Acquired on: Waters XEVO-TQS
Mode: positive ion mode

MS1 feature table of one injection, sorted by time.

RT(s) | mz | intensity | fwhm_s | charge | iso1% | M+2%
781 | 366.894 | 3.9e6 | 22 | - | - | -
783 | 239.789 | 1.9e7 | 58 | - | - | -
783 | 326.249 | 1.3e7 | 60 | - | - | -
783 | 268.022 | 1.3e7 | 56 | - | - | -
783 | 268.211 | 1.3e7 | 74 | - | - | -
783 | 268.337 | 1.2e7 | 64 | - | - | -
783 | 326.060 | 1.2e7 | 72 | - | - | -
783 | 268.085 | 1.2e7 | 68 | - | - | -
783 | 268.274 | 1.2e7 | 58 | - | - | -
783 | 334.819 | 1.2e7 | 56 | - | - | -
783 | 268.400 | 1.2e7 | 68 | - | - | -
783 | 268.526 | 1.0e7 | 64 | - | - | -
783 | 325.808 | 1.0e7 | 66 | - | - | -
783 | 267.706 | 9.0e6 | 72 | - | - | -
783 | 267.769 | 8.3e6 | 84 | - | - | -
783 | 346.351 | 8.2e6 | 82 | - | - | -
783 | 408.923 | 8.1e6 | 44 | - | - | -
783 | 402.055 | 7.8e6 | 72 | - | - | -
783 | 408.986 | 7.7e6 | 44 | 2 | 68 | -
783 | 268.589 | 7.3e6 | 90 | - | - | -
783 | 401.992 | 7.1e6 | 66 | - | - | -
783 | 430.473 | 6.7e6 | 64 | - | - | -
783 | 334.945 | 6.4e6 | 76 | - | - | -
783 | 374.014 | 6.3e6 | 48 | - | - | -
783 | 335.072 | 6.2e6 | 64 | - | - | -
783 | 430.536 | 5.5e6 | 66 | - | - | -
783 | 267.643 | 5.1e6 | 20 | - | - | -
783 | 359.521 | 4.7e6 | 40 | - | - | -
783 | 370.864 | 3.6e6 | 12 | - | - | -
785 | 388.318 | 2.4e7 | 46 | 2 | 31 | -
785 | 388.381 | 2.1e7 | 46 | 2 | 31 | -
785 | 388.444 | 2.1e7 | 46 | 2 | 33 | -
785 | 388.192 | 2.1e7 | 48 | 2 | 56 | -
785 | 388.066 | 2.0e7 | 46 | - | - | -
785 | 388.507 | 2.0e7 | 48 | 2 | 37 | -
785 | 387.940 | 2.0e7 | 52 | - | - | -
785 | 388.255 | 1.9e7 | 48 | 2 | 37 | -
785 | 388.003 | 1.8e7 | 48 | - | - | -
785 | 388.570 | 1.7e7 | 46 | 2 | 41 | -
785 | 387.814 | 1.7e7 | 48 | - | - | -
785 | 457.630 | 1.6e7 | 26 | - | - | -
785 | 387.877 | 1.6e7 | 48 | - | - | -
785 | 387.751 | 1.4e7 | 52 | - | - | -
785 | 267.959 | 1.1e7 | 60 | - | - | -
785 | 387.688 | 1.1e7 | 40 | - | - | -
785 | 91.049 | 9.0e6 | 74 | - | - | -
785 | 402.118 | 8.6e6 | 62 | - | - | -
785 | 389.389 | 7.4e6 | 46 | - | - | -
785 | 408.671 | 7.1e6 | 38 | - | - | -
785 | 389.263 | 6.9e6 | 46 | - | - | -
785 | 389.326 | 6.8e6 | 50 | - | - | -
785 | 335.008 | 6.2e6 | 56 | - | - | -
785 | 363.554 | 4.2e6 | 18 | - | - | -
785 | 401.677 | 4.0e6 | 16 | - | - | -
787 | 362.546 | 4.1e7 | 62 | - | - | -
787 | 388.129 | 2.1e7 | 40 | 2 | 64 | -
787 | 362.861 | 8.3e6 | 68 | 2 | 63 | -
787 | 346.225 | 7.9e6 | 70 | - | - | -
787 | 348.242 | 5.7e6 | 64 | - | - | -
787 | 366.453 | 5.3e6 | 20 | - | - | -
787 | 401.740 | 5.3e6 | 42 | - | - | -
787 | 363.491 | 4.9e6 | 30 | - | - | -
787 | 366.390 | 4.7e6 | 14 | - | - | -
789 | 485.669 | 2.5e7 | 16 | - | - | -
789 | 459.898 | 1.9e7 | 30 | - | - | -
789 | 459.961 | 1.7e7 | 30 | - | - | -
789 | 460.024 | 1.6e7 | 36 | - | - | -
789 | 488.063 | 1.6e7 | 24 | 2 | 92 | -
789 | 488.000 | 1.5e7 | 30 | - | - | -
789 | 346.288 | 8.8e6 | 66 | - | - | -
789 | 346.099 | 7.7e6 | 74 | 2 | 67 | -
789 | 402.559 | 7.6e6 | 60 | - | - | -
789 | 402.307 | 7.6e6 | 68 | - | - | -
789 | 389.515 | 7.3e6 | 22 | - | - | -
789 | 374.266 | 6.8e6 | 50 | - | - | -
789 | 362.924 | 6.7e6 | 58 | 2 | 68 | -
789 | 240.671 | 6.4e6 | 78 | - | - | -
789 | 374.140 | 6.1e6 | 58 | - | - | -
789 | 374.203 | 6.1e6 | 60 | - | - | -
789 | 373.888 | 6.1e6 | 36 | - | - | -
789 | 374.518 | 5.8e6 | 48 | - | - | -
789 | 408.545 | 5.4e6 | 28 | - | - | -
789 | 268.652 | 4.7e6 | 24 | - | - | -
791 | 362.672 | 2.1e7 | 60 | 2 | 24 | -
791 | 91.238 | 8.2e6 | 78 | - | - | -
791 | 374.329 | 6.9e6 | 56 | - | - | -
791 | 335.324 | 6.4e6 | 60 | - | - | -
791 | 374.077 | 6.4e6 | 60 | - | - | -
791 | 389.452 | 6.2e6 | 44 | - | - | -
791 | 374.455 | 5.7e6 | 54 | - | - | -
791 | 241.301 | 5.6e6 | 50 | - | - | -
791 | 363.302 | 5.2e6 | 38 | - | - | -
791 | 228.130 | 4.1e6 | 110 | - | - | -
793 | 240.482 | 1.8e7 | 76 | - | - | -
793 | 305.895 | 7.4e6 | 88 | - | - | -
793 | 90.545 | 5.6e6 | 30 | - | - | -
793 | 345.721 | 5.2e6 | 52 | - | - | -
793 | 241.364 | 4.5e6 | 22 | - | - | -
795 | 325.745 | 8.0e6 | 74 | - | - | -
795 | 335.387 | 6.2e6 | 58 | - | - | -
795 | 351.140 | 5.0e6 | 18 | - | - | -
795 | 500.098 | 4.1e6 | 20 | - | - | -
797 | 240.356 | 2.1e7 | 78 | 2 | 22 | -
797 | 240.545 | 1.3e7 | 78 | - | - | -
797 | 402.181 | 9.7e6 | 52 | - | - | -
797 | 91.175 | 9.2e6 | 74 | - | - | -
797 | 90.797 | 8.7e6 | 74 | - | - | -
797 | 345.973 | 7.4e6 | 74 | - | - | -
797 | 374.392 | 6.8e6 | 56 | - | - | -
797 | 345.847 | 6.7e6 | 62 | - | - | -
797 | 429.843 | 6.5e6 | 66 | - | - | -
797 | 430.284 | 5.8e6 | 82 | - | - | -
797 | 430.599 | 5.3e6 | 50 | - | - | -
797 | 241.427 | 4.2e6 | 10 | - | - | -
797 | 331.480 | 4.0e6 | 24 | - | - | -
799 | 306.273 | 7.8e6 | 86 | - | - | -
799 | 306.336 | 7.2e6 | 92 | - | - | -
799 | 345.784 | 6.6e6 | 64 | - | - | -
799 | 430.347 | 6.5e6 | 62 | - | - | -
799 | 335.135 | 5.8e6 | 74 | - | - | -
799 | 430.410 | 5.8e6 | 64 | - | - | -
799 | 430.221 | 5.6e6 | 58 | - | - | -
799 | 430.725 | 5.6e6 | 14 | - | - | -
799 | 347.737 | 4.9e6 | 20 | - | - | -
799 | 368.406 | 4.6e6 | 18 | - | - | -
801 | 402.370 | 8.1e6 | 60 | - | - | -
801 | 401.929 | 8.0e6 | 60 | - | - | -
801 | 306.399 | 7.0e6 | 74 | - | - | -
801 | 348.179 | 6.8e6 | 70 | - | - | -
801 | 345.910 | 6.6e6 | 80 | - | - | -
801 | 430.032 | 6.2e6 | 76 | - | - | -
801 | 335.513 | 5.7e6 | 48 | - | - | -
801 | 241.112 | 5.4e6 | 28 | - | - | -
801 | 373.825 | 5.3e6 | 58 | - | - | -
801 | 240.923 | 4.8e6 | 28 | - | - | -
801 | 429.717 | 4.4e6 | 38 | - | - | -
803 | 305.580 | 3.2e7 | 72 | 2 | 26 | -
803 | 240.167 | 2.3e7 | 80 | - | - | -
803 | 305.643 | 2.2e7 | 74 | - | - | -
803 | 240.104 | 2.1e7 | 78 | - | - | -
803 | 303.564 | 1.4e7 | 70 | - | - | -
803 | 326.123 | 1.3e7 | 60 | - | - | -
803 | 334.756 | 1.1e7 | 70 | 2 | 59 | -
803 | 325.871 | 1.1e7 | 58 | - | - | -
803 | 402.496 | 8.4e6 | 74 | - | - | -
803 | 346.477 | 7.8e6 | 82 | - | - | -
803 | 401.866 | 7.2e6 | 72 | - | - | -
803 | 402.622 | 6.9e6 | 54 | - | - | -
803 | 346.540 | 6.8e6 | 80 | - | - | -
803 | 401.803 | 6.7e6 | 62 | - | - | -
803 | 430.158 | 6.3e6 | 82 | - | - | -
803 | 402.685 | 5.7e6 | 50 | - | - | -
803 | 348.305 | 5.6e6 | 64 | - | - | -
803 | 348.431 | 5.4e6 | 72 | - | - | -
803 | 348.494 | 5.1e6 | 62 | - | - | -
803 | 362.987 | 5.0e6 | 48 | - | - | -
803 | 363.050 | 4.9e6 | 46 | - | - | -
803 | 241.049 | 4.8e6 | 58 | - | - | -
803 | 335.576 | 4.4e6 | 16 | - | - | -
805 | 239.978 | 2.0e7 | 80 | - | - | -
805 | 239.663 | 1.1e7 | 86 | - | - | -
805 | 305.832 | 8.0e6 | 86 | - | - | -
805 | 402.433 | 8.0e6 | 62 | - | - | -
805 | 334.882 | 7.0e6 | 72 | - | - | -
805 | 429.969 | 6.4e6 | 68 | - | - | -
805 | 429.906 | 6.0e6 | 70 | - | - | -
805 | 348.368 | 5.8e6 | 60 | - | - | -
805 | 348.116 | 5.3e6 | 82 | - | - | -
805 | 363.113 | 4.9e6 | 44 | - | - | -
807 | 331.543 | 2.3e7 | 64 | - | - | -
807 | 91.301 | 7.2e6 | 70 | - | - | -
807 | 240.986 | 4.9e6 | 52 | - | - | -
807 | 374.581 | 4.8e6 | 42 | - | - | -
807 | 368.532 | 4.2e6 | 18 | - | - | -
809 | 305.517 | 4.2e7 | 74 | - | - | -
809 | 346.414 | 8.9e6 | 70 | - | - | -
809 | 91.112 | 8.8e6 | 68 | - | - | -
809 | 306.210 | 8.5e6 | 78 | - | - | -
809 | 305.958 | 8.4e6 | 104 | - | - | -
809 | 346.036 | 7.4e6 | 74 | - | - | -
809 | 430.095 | 5.9e6 | 76 | - | - | -
809 | 347.989 | 5.9e6 | 58 | - | - | -
809 | 347.927 | 5.1e6 | 50 | - | - | -
809 | 429.780 | 5.0e6 | 60 | - | - | -
811 | 306.147 | 8.2e6 | 98 | - | - | -
811 | 346.162 | 8.1e6 | 72 | - | - | -
811 | 90.734 | 8.0e6 | 74 | - | - | -
811 | 90.671 | 6.8e6 | 68 | - | - | -
813 | 348.053 | 6.5e6 | 56 | - | - | -
813 | 268.652 | 4.9e6 | 24 | - | - | -
815 | 306.525 | 5.6e6 | 64 | - | - | -
815 | 241.175 | 5.1e6 | 52 | - | - | -
815 | 240.923 | 4.5e6 | 18 | - | - | -
815 | 241.238 | 4.3e6 | 10 | - | - | -
817 | 306.462 | 7.3e6 | 68 | - | - | -
817 | 240.734 | 4.9e6 | 70 | - | - | -
817 | 241.112 | 4.5e6 | 14 | - | - | -
817 | 268.715 | 4.0e6 | 14 | - | - | -
819 | 306.021 | 8.2e6 | 84 | - | - | -
819 | 331.480 | 3.6e6 | 14 | - | - | -
